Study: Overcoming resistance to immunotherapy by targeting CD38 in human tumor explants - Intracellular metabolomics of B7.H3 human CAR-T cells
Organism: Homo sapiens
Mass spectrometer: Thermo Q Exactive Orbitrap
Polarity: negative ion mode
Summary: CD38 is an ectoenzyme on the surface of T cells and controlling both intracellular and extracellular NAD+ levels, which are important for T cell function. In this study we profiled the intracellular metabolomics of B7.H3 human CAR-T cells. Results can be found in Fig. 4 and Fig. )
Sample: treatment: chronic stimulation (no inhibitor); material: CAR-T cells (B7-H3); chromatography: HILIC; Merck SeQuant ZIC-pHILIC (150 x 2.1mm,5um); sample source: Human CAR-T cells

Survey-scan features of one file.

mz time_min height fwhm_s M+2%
191.046 2.21 3.1e5 10 -
226.109 2.21 3.1e5 7 -
135.020 2.21 3.0e5 6 -
227.093 2.21 3.0e5 7 -
135.049 2.21 2.9e5 19 -
262.083 2.21 2.9e5 8 -
229.072 2.21 2.9e5 7 -
250.083 2.21 2.8e5 8 -
155.046 2.21 2.7e5 9 -
110.024 2.21 2.5e5 7 -
199.098 2.21 2.5e5 10 -
112.051 2.21 2.4e5 8 -
254.104 2.21 2.4e5 5 -
235.073 2.21 2.3e5 7 -
183.102 2.21 2.3e5 9 -
279.099 2.21 2.2e5 8 -
208.072 2.21 2.2e5 10 -
194.939 2.21 2.2e5 6 -
114.019 2.21 2.2e5 6 -
201.041 2.21 2.1e5 6 -
370.868 2.21 2.0e5 6 -
317.126 2.21 2.0e5 8 -
272.077 2.21 2.0e5 5 -
96.009 2.21 2.0e5 8 -
221.056 2.21 1.9e5 8 -
188.046 2.21 1.9e5 6 -
239.068 2.21 1.9e5 7 -
228.052 2.21 1.9e5 7 -
208.062 2.21 1.8e5 5 -
218.093 2.21 1.8e5 8 -
254.080 2.21 1.8e5 6 -
238.073 2.21 1.7e5 5 -
347.136 2.21 1.7e5 8 -
224.056 2.21 1.6e5 14 -
88.004 2.21 1.5e5 16 -
261.088 2.21 1.5e5 5 -
561.147 2.23 3.4e5 9 -
493.112 2.23 3.3e5 9 -
309.101 2.23 3.2e5 8 -
235.035 2.23 2.8e5 16 -
